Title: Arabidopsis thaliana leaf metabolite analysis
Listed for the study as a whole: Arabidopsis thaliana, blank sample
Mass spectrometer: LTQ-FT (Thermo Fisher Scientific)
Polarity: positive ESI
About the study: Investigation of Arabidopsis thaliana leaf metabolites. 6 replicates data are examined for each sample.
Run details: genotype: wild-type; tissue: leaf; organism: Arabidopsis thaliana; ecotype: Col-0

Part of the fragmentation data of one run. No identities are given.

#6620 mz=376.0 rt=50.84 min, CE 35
m/z = 307.9, ab = 1000; m/z = 309.0, ab = 122

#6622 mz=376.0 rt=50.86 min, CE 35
m/z = 307.9, ab = 1000; m/z = 309.0, ab = 121

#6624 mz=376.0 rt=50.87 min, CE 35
m/z = 307.9, ab = 1000; m/z = 308.9, ab = 117

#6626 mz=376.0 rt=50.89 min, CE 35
m/z = 308.0, ab = 1000; m/z = 309.0, ab = 112

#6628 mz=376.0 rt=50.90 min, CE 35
m/z = 307.9, ab = 1000; m/z = 308.9, ab = 108

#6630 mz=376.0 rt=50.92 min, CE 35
m/z = 308.0, ab = 1000; m/z = 309.1, ab = 115

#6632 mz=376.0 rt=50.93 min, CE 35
m/z = 308.0, ab = 1000; m/z = 308.9, ab = 114

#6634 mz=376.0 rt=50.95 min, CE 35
m/z = 307.9, ab = 1000; m/z = 309.0, ab = 116

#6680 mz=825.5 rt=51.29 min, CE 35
m/z = 533.3, ab = 1000; m/z = 534.2, ab = 225

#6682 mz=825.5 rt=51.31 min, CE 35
m/z = 533.2, ab = 1000; m/z = 534.3, ab = 239

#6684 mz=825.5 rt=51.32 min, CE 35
m/z = 533.3, ab = 1000; m/z = 534.2, ab = 241

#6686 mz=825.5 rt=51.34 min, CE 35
m/z = 533.2, ab = 1000; m/z = 534.3, ab = 213

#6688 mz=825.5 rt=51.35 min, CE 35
m/z = 533.3, ab = 1000; m/z = 534.2, ab = 231

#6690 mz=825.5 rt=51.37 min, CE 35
m/z = 533.2, ab = 1000; m/z = 534.2, ab = 272; m/z = 535.3, ab = 49

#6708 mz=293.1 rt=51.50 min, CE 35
m/z = 245.9, ab = 1000; m/z = 249.0, ab = 250; m/z = 250.3, ab = 467; m/z = 251.1, ab = 519; m/z = 252.1, ab = 450; m/z = 253.0, ab = 301; m/z = 265.2, ab = 367; m/z = 271.7, ab = 558; m/z = 274.2, ab = 531; m/z = 275.4, ab = 926

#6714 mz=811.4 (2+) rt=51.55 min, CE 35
m/z = 666.0, ab = 110; m/z = 679.7, ab = 218; m/z = 680.4, ab = 249; m/z = 722.7, ab = 153; m/z = 736.6, ab = 1000; m/z = 737.5, ab = 219; m/z = 788.1, ab = 166; m/z = 801.8, ab = 111; m/z = 1164.5, ab = 118; m/z = 1165.6, ab = 102

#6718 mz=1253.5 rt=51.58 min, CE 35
m/z = 609.2, ab = 1000; m/z = 873.9, ab = 71; m/z = 982.6, ab = 71; m/z = 995.8, ab = 107; m/z = 996.6, ab = 202; m/z = 997.6, ab = 158; m/z = 1234.2, ab = 77; m/z = 1234.9, ab = 483; m/z = 1235.9, ab = 297; m/z = 1236.9, ab = 96

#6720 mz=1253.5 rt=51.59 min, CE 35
m/z = 609.2, ab = 1000; m/z = 873.9, ab = 67; m/z = 875.9, ab = 61; m/z = 982.6, ab = 39; m/z = 996.6, ab = 145; m/z = 997.6, ab = 77; m/z = 1234.2, ab = 50; m/z = 1234.9, ab = 297; m/z = 1235.8, ab = 148; m/z = 1236.8, ab = 57

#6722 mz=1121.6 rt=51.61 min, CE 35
m/z = 863.5, ab = 40; m/z = 948.6, ab = 29; m/z = 994.7, ab = 74; m/z = 1010.7, ab = 25; m/z = 1037.5, ab = 55; m/z = 1065.7, ab = 1000; m/z = 1093.6, ab = 65; m/z = 1094.7, ab = 32; m/z = 1095.7, ab = 31; m/z = 1105.6, ab = 243

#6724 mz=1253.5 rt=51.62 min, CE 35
m/z = 609.2, ab = 1000; m/z = 873.9, ab = 116; m/z = 875.1, ab = 42; m/z = 875.9, ab = 105; m/z = 876.8, ab = 39; m/z = 996.7, ab = 97; m/z = 997.7, ab = 58; m/z = 1234.9, ab = 208; m/z = 1235.8, ab = 130; m/z = 1236.8, ab = 49

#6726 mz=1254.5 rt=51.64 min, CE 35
m/z = 448.3, ab = 39; m/z = 609.2, ab = 1000; m/z = 610.3, ab = 185; m/z = 875.8, ab = 35; m/z = 877.0, ab = 28; m/z = 997.7, ab = 30; m/z = 1215.7, ab = 21; m/z = 1234.7, ab = 22; m/z = 1235.8, ab = 75; m/z = 1236.9, ab = 30

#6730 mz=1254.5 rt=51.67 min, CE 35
m/z = 448.2, ab = 28; m/z = 609.3, ab = 1000; m/z = 610.2, ab = 120; m/z = 983.7, ab = 29; m/z = 996.7, ab = 52; m/z = 997.6, ab = 81; m/z = 998.6, ab = 35; m/z = 1234.9, ab = 118; m/z = 1235.8, ab = 201; m/z = 1236.9, ab = 68

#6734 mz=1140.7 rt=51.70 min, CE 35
m/z = 1010.6, ab = 27; m/z = 1053.6, ab = 29; m/z = 1081.6, ab = 1000; m/z = 1082.6, ab = 600; m/z = 1083.6, ab = 267; m/z = 1111.8, ab = 24; m/z = 1121.0, ab = 34; m/z = 1121.7, ab = 340; m/z = 1122.6, ab = 235; m/z = 1123.6, ab = 111

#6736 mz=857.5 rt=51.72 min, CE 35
m/z = 505.3, ab = 31; m/z = 533.3, ab = 1000; m/z = 534.3, ab = 223; m/z = 565.2, ab = 934; m/z = 566.3, ab = 219; m/z = 825.5, ab = 26; m/z = 837.4, ab = 87; m/z = 838.3, ab = 56; m/z = 839.1, ab = 35; m/z = 840.3, ab = 28

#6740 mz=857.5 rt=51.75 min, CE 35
m/z = 533.3, ab = 1000; m/z = 534.3, ab = 230; m/z = 565.2, ab = 837; m/z = 566.3, ab = 210; m/z = 695.3, ab = 28; m/z = 837.6, ab = 72; m/z = 838.5, ab = 33

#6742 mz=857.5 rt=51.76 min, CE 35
m/z = 505.3, ab = 23; m/z = 533.2, ab = 1000; m/z = 534.2, ab = 260; m/z = 565.3, ab = 872; m/z = 566.3, ab = 222; m/z = 695.4, ab = 36; m/z = 837.8, ab = 44

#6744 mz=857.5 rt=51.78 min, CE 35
m/z = 533.2, ab = 1000; m/z = 534.3, ab = 250; m/z = 565.3, ab = 890; m/z = 566.3, ab = 244; m/z = 567.3, ab = 20; m/z = 695.4, ab = 22; m/z = 837.4, ab = 27; m/z = 838.7, ab = 22

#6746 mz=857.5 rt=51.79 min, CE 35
m/z = 533.2, ab = 1000; m/z = 534.3, ab = 269; m/z = 565.3, ab = 882; m/z = 566.3, ab = 208; m/z = 837.4, ab = 51; m/z = 838.2, ab = 30

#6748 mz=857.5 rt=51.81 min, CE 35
m/z = 533.2, ab = 1000; m/z = 534.3, ab = 257; m/z = 565.3, ab = 911; m/z = 566.3, ab = 230; m/z = 695.4, ab = 41

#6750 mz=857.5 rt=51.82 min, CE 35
m/z = 533.3, ab = 1000; m/z = 534.3, ab = 195; m/z = 565.3, ab = 831; m/z = 566.3, ab = 258; m/z = 695.5, ab = 26; m/z = 837.7, ab = 29

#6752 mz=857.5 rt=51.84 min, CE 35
m/z = 371.3, ab = 21; m/z = 533.3, ab = 1000; m/z = 534.3, ab = 272; m/z = 565.3, ab = 969; m/z = 566.4, ab = 252

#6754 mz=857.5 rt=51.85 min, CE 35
m/z = 533.3, ab = 1000; m/z = 534.3, ab = 254; m/z = 565.3, ab = 914; m/z = 566.3, ab = 196; m/z = 567.4, ab = 23; m/z = 695.3, ab = 29

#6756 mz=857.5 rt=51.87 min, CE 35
m/z = 533.3, ab = 1000; m/z = 534.3, ab = 224; m/z = 565.3, ab = 980; m/z = 566.3, ab = 248; m/z = 695.4, ab = 35

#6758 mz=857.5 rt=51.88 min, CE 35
m/z = 533.3, ab = 978; m/z = 534.3, ab = 255; m/z = 565.2, ab = 1000; m/z = 566.2, ab = 224; m/z = 695.5, ab = 38; m/z = 837.8, ab = 22

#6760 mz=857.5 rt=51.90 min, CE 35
m/z = 533.3, ab = 877; m/z = 534.3, ab = 210; m/z = 565.3, ab = 1000; m/z = 566.3, ab = 220; m/z = 695.5, ab = 28

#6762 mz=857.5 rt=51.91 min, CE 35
m/z = 533.3, ab = 935; m/z = 534.3, ab = 215; m/z = 565.2, ab = 1000; m/z = 566.3, ab = 238; m/z = 695.6, ab = 25; m/z = 837.6, ab = 22

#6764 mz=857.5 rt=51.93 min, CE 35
m/z = 533.3, ab = 876; m/z = 534.3, ab = 202; m/z = 565.3, ab = 1000; m/z = 566.4, ab = 249; m/z = 695.6, ab = 28

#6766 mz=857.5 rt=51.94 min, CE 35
m/z = 533.2, ab = 739; m/z = 534.3, ab = 192; m/z = 565.3, ab = 1000; m/z = 566.3, ab = 258

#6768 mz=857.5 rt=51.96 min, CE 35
m/z = 533.2, ab = 834; m/z = 534.4, ab = 203; m/z = 565.3, ab = 1000; m/z = 566.3, ab = 229; m/z = 695.5, ab = 21

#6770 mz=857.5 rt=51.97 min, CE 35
m/z = 533.3, ab = 763; m/z = 534.3, ab = 162; m/z = 565.3, ab = 1000; m/z = 566.3, ab = 219

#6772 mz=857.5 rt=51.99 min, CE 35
m/z = 533.3, ab = 794; m/z = 534.3, ab = 172; m/z = 565.3, ab = 1000; m/z = 566.3, ab = 225; m/z = 695.4, ab = 22

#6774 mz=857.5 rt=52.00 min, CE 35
m/z = 533.2, ab = 887; m/z = 534.3, ab = 196; m/z = 565.3, ab = 1000; m/z = 566.4, ab = 286; m/z = 695.4, ab = 34

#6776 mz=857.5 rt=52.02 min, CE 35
m/z = 533.3, ab = 710; m/z = 534.3, ab = 195; m/z = 553.5, ab = 36; m/z = 565.3, ab = 1000; m/z = 566.3, ab = 265; m/z = 695.4, ab = 25; m/z = 837.6, ab = 32

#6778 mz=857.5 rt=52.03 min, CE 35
m/z = 533.3, ab = 752; m/z = 534.4, ab = 179; m/z = 565.3, ab = 1000; m/z = 566.3, ab = 240; m/z = 695.5, ab = 29; m/z = 837.5, ab = 30

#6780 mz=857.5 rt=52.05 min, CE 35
m/z = 533.2, ab = 822; m/z = 534.3, ab = 192; m/z = 565.3, ab = 1000; m/z = 566.3, ab = 246; m/z = 695.5, ab = 26; m/z = 837.6, ab = 49

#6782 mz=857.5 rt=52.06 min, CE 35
m/z = 533.2, ab = 764; m/z = 534.3, ab = 205; m/z = 565.3, ab = 1000; m/z = 566.3, ab = 272; m/z = 695.4, ab = 24; m/z = 837.6, ab = 46; m/z = 838.4, ab = 22

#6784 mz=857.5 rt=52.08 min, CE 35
m/z = 533.2, ab = 872; m/z = 534.4, ab = 199; m/z = 553.4, ab = 25; m/z = 565.3, ab = 1000; m/z = 566.4, ab = 271; m/z = 837.5, ab = 38

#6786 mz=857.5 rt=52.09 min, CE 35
m/z = 533.2, ab = 833; m/z = 534.2, ab = 204; m/z = 553.5, ab = 29; m/z = 565.3, ab = 1000; m/z = 566.3, ab = 264; m/z = 695.4, ab = 23; m/z = 837.7, ab = 57

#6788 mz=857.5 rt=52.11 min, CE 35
m/z = 533.3, ab = 752; m/z = 534.3, ab = 156; m/z = 553.5, ab = 29; m/z = 565.3, ab = 1000; m/z = 566.3, ab = 209; m/z = 695.3, ab = 22; m/z = 837.3, ab = 72; m/z = 838.1, ab = 69

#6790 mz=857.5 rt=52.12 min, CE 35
m/z = 533.2, ab = 836; m/z = 534.3, ab = 173; m/z = 565.3, ab = 1000; m/z = 566.3, ab = 281; m/z = 695.5, ab = 21; m/z = 837.5, ab = 62

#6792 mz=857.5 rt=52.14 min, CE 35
m/z = 533.3, ab = 768; m/z = 534.2, ab = 178; m/z = 553.6, ab = 28; m/z = 565.3, ab = 1000; m/z = 566.3, ab = 248; m/z = 695.4, ab = 27; m/z = 837.4, ab = 30; m/z = 838.1, ab = 27

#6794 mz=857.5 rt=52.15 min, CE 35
m/z = 533.2, ab = 883; m/z = 534.2, ab = 207; m/z = 553.6, ab = 37; m/z = 565.3, ab = 1000; m/z = 566.3, ab = 262; m/z = 567.2, ab = 23; m/z = 695.5, ab = 29; m/z = 837.5, ab = 61; m/z = 838.4, ab = 27

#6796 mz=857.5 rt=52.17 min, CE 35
m/z = 533.3, ab = 824; m/z = 534.3, ab = 180; m/z = 553.3, ab = 24; m/z = 565.2, ab = 1000; m/z = 566.3, ab = 279; m/z = 695.4, ab = 26; m/z = 837.5, ab = 67; m/z = 838.6, ab = 32

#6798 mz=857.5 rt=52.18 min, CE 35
m/z = 533.3, ab = 853; m/z = 534.2, ab = 213; m/z = 553.5, ab = 33; m/z = 565.2, ab = 1000; m/z = 566.3, ab = 262; m/z = 695.3, ab = 29; m/z = 837.7, ab = 73; m/z = 838.4, ab = 34

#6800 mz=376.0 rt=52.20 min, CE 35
m/z = 307.9, ab = 1000; m/z = 309.0, ab = 116

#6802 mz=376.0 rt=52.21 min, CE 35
m/z = 307.9, ab = 1000; m/z = 308.9, ab = 125

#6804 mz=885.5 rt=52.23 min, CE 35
m/z = 375.3, ab = 23; m/z = 533.2, ab = 1000; m/z = 534.2, ab = 247; m/z = 535.2, ab = 24; m/z = 593.3, ab = 255; m/z = 594.4, ab = 70; m/z = 825.4, ab = 150; m/z = 826.5, ab = 74

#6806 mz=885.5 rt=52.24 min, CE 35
m/z = 533.2, ab = 1000; m/z = 534.2, ab = 279; m/z = 535.3, ab = 20; m/z = 593.3, ab = 278; m/z = 594.3, ab = 102; m/z = 723.4, ab = 22; m/z = 825.4, ab = 163; m/z = 826.5, ab = 86

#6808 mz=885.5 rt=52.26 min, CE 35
m/z = 533.3, ab = 1000; m/z = 534.3, ab = 236; m/z = 535.4, ab = 24; m/z = 593.3, ab = 291; m/z = 594.3, ab = 75; m/z = 825.4, ab = 175; m/z = 826.4, ab = 76

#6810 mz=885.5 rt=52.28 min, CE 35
m/z = 533.3, ab = 1000; m/z = 534.3, ab = 209; m/z = 593.2, ab = 313; m/z = 594.3, ab = 97; m/z = 825.4, ab = 139; m/z = 826.4, ab = 86

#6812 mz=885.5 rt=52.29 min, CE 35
m/z = 375.3, ab = 22; m/z = 533.2, ab = 1000; m/z = 534.3, ab = 285; m/z = 535.2, ab = 24; m/z = 593.2, ab = 335; m/z = 594.4, ab = 112; m/z = 825.4, ab = 163; m/z = 826.4, ab = 82

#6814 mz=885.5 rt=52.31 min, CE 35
m/z = 533.3, ab = 1000; m/z = 534.3, ab = 263; m/z = 593.2, ab = 380; m/z = 594.3, ab = 98; m/z = 825.5, ab = 170; m/z = 826.5, ab = 79

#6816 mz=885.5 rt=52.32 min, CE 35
m/z = 375.4, ab = 21; m/z = 533.3, ab = 1000; m/z = 534.3, ab = 242; m/z = 593.3, ab = 454; m/z = 594.3, ab = 148; m/z = 825.4, ab = 185; m/z = 826.5, ab = 75

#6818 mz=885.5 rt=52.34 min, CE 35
m/z = 533.3, ab = 1000; m/z = 534.3, ab = 237; m/z = 535.3, ab = 26; m/z = 593.3, ab = 502; m/z = 594.3, ab = 142; m/z = 825.5, ab = 176; m/z = 826.5, ab = 82

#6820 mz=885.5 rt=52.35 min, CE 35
m/z = 375.1, ab = 22; m/z = 533.2, ab = 1000; m/z = 534.2, ab = 231; m/z = 593.3, ab = 609; m/z = 594.3, ab = 175; m/z = 723.4, ab = 22; m/z = 825.5, ab = 213; m/z = 826.4, ab = 101

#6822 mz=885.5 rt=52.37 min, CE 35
m/z = 371.2, ab = 24; m/z = 375.2, ab = 33; m/z = 533.3, ab = 1000; m/z = 534.3, ab = 271; m/z = 535.3, ab = 33; m/z = 593.3, ab = 580; m/z = 594.3, ab = 190; m/z = 825.4, ab = 167; m/z = 826.4, ab = 109; m/z = 827.4, ab = 24

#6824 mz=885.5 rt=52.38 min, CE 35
m/z = 533.2, ab = 1000; m/z = 534.2, ab = 255; m/z = 593.3, ab = 746; m/z = 594.3, ab = 169; m/z = 595.3, ab = 21; m/z = 825.4, ab = 254; m/z = 826.4, ab = 120

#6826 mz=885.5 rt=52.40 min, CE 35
m/z = 375.3, ab = 25; m/z = 533.2, ab = 1000; m/z = 534.3, ab = 266; m/z = 535.4, ab = 33; m/z = 593.3, ab = 922; m/z = 594.3, ab = 193; m/z = 595.4, ab = 24; m/z = 723.5, ab = 22; m/z = 825.4, ab = 272; m/z = 826.4, ab = 103

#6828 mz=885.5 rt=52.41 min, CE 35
m/z = 375.1, ab = 38; m/z = 533.3, ab = 1000; m/z = 534.2, ab = 299; m/z = 593.2, ab = 935; m/z = 594.3, ab = 221; m/z = 595.2, ab = 24; m/z = 723.4, ab = 33; m/z = 825.5, ab = 251; m/z = 826.6, ab = 98; m/z = 827.5, ab = 37

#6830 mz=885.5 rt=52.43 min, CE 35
m/z = 375.2, ab = 22; m/z = 533.3, ab = 1000; m/z = 534.3, ab = 249; m/z = 593.3, ab = 939; m/z = 594.3, ab = 239; m/z = 595.4, ab = 24; m/z = 723.4, ab = 29; m/z = 825.4, ab = 203; m/z = 826.5, ab = 100

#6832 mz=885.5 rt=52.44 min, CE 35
m/z = 533.3, ab = 1000; m/z = 534.3, ab = 258; m/z = 535.3, ab = 28; m/z = 593.3, ab = 979; m/z = 594.3, ab = 250; m/z = 825.5, ab = 299; m/z = 826.5, ab = 90; m/z = 827.5, ab = 23

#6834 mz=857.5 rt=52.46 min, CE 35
m/z = 533.2, ab = 990; m/z = 534.3, ab = 205; m/z = 553.4, ab = 33; m/z = 565.3, ab = 1000; m/z = 566.3, ab = 241; m/z = 695.5, ab = 28; m/z = 838.0, ab = 29

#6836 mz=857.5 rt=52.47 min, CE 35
m/z = 533.3, ab = 837; m/z = 534.2, ab = 192; m/z = 553.6, ab = 35; m/z = 565.3, ab = 1000; m/z = 566.4, ab = 236; m/z = 695.5, ab = 33; m/z = 837.5, ab = 22

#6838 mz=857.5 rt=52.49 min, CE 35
m/z = 371.2, ab = 21; m/z = 533.3, ab = 781; m/z = 534.2, ab = 200; m/z = 565.3, ab = 1000; m/z = 566.3, ab = 295; m/z = 695.5, ab = 22; m/z = 837.5, ab = 39

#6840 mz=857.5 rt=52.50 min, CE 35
m/z = 533.3, ab = 746; m/z = 534.3, ab = 147; m/z = 553.6, ab = 30; m/z = 565.3, ab = 1000; m/z = 566.3, ab = 274; m/z = 695.4, ab = 30

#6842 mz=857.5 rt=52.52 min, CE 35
m/z = 347.3, ab = 24; m/z = 533.2, ab = 699; m/z = 534.2, ab = 133; m/z = 553.7, ab = 48; m/z = 565.3, ab = 1000; m/z = 566.3, ab = 267; m/z = 695.6, ab = 27; m/z = 837.6, ab = 47

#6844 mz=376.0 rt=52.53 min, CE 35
m/z = 308.0, ab = 1000; m/z = 309.1, ab = 111

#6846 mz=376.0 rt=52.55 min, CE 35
m/z = 308.0, ab = 1000; m/z = 309.1, ab = 121

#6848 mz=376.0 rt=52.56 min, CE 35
m/z = 307.9, ab = 1000; m/z = 309.0, ab = 123

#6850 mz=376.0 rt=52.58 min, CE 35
m/z = 307.9, ab = 1000; m/z = 309.0, ab = 126

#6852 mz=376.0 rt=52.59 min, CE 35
m/z = 307.9, ab = 1000; m/z = 309.0, ab = 124

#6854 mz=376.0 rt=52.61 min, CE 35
m/z = 308.0, ab = 1000; m/z = 309.0, ab = 114

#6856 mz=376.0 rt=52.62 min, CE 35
m/z = 307.9, ab = 1000; m/z = 309.0, ab = 118

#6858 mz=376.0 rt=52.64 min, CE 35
m/z = 307.9, ab = 1000; m/z = 309.1, ab = 130

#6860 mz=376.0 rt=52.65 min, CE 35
m/z = 307.9, ab = 1000; m/z = 308.9, ab = 122

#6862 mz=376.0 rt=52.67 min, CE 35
m/z = 308.0, ab = 1000; m/z = 309.1, ab = 124

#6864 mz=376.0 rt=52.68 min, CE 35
m/z = 308.0, ab = 1000; m/z = 309.0, ab = 95

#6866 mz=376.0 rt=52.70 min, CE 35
m/z = 307.9, ab = 1000; m/z = 309.0, ab = 125

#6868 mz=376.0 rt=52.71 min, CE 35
m/z = 307.9, ab = 1000; m/z = 309.0, ab = 111

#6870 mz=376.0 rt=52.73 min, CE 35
m/z = 307.9, ab = 1000; m/z = 308.9, ab = 126

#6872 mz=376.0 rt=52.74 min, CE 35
m/z = 308.0, ab = 1000; m/z = 309.0, ab = 111

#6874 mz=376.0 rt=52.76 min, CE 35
m/z = 307.9, ab = 1000; m/z = 309.0, ab = 129

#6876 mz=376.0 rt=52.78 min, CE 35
m/z = 307.9, ab = 1000; m/z = 309.0, ab = 118

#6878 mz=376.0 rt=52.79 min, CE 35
m/z = 307.9, ab = 1000; m/z = 309.1, ab = 143

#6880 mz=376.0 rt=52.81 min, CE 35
m/z = 307.9, ab = 1000; m/z = 308.9, ab = 114

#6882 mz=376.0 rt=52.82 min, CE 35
m/z = 308.0, ab = 1000; m/z = 309.0, ab = 104

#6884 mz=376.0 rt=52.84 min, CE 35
m/z = 308.0, ab = 1000; m/z = 309.1, ab = 106

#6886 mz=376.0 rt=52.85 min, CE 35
m/z = 307.9, ab = 1000; m/z = 308.9, ab = 116

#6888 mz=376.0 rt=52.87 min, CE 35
m/z = 308.0, ab = 1000; m/z = 309.0, ab = 109

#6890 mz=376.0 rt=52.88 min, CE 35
m/z = 308.0, ab = 1000; m/z = 309.0, ab = 143
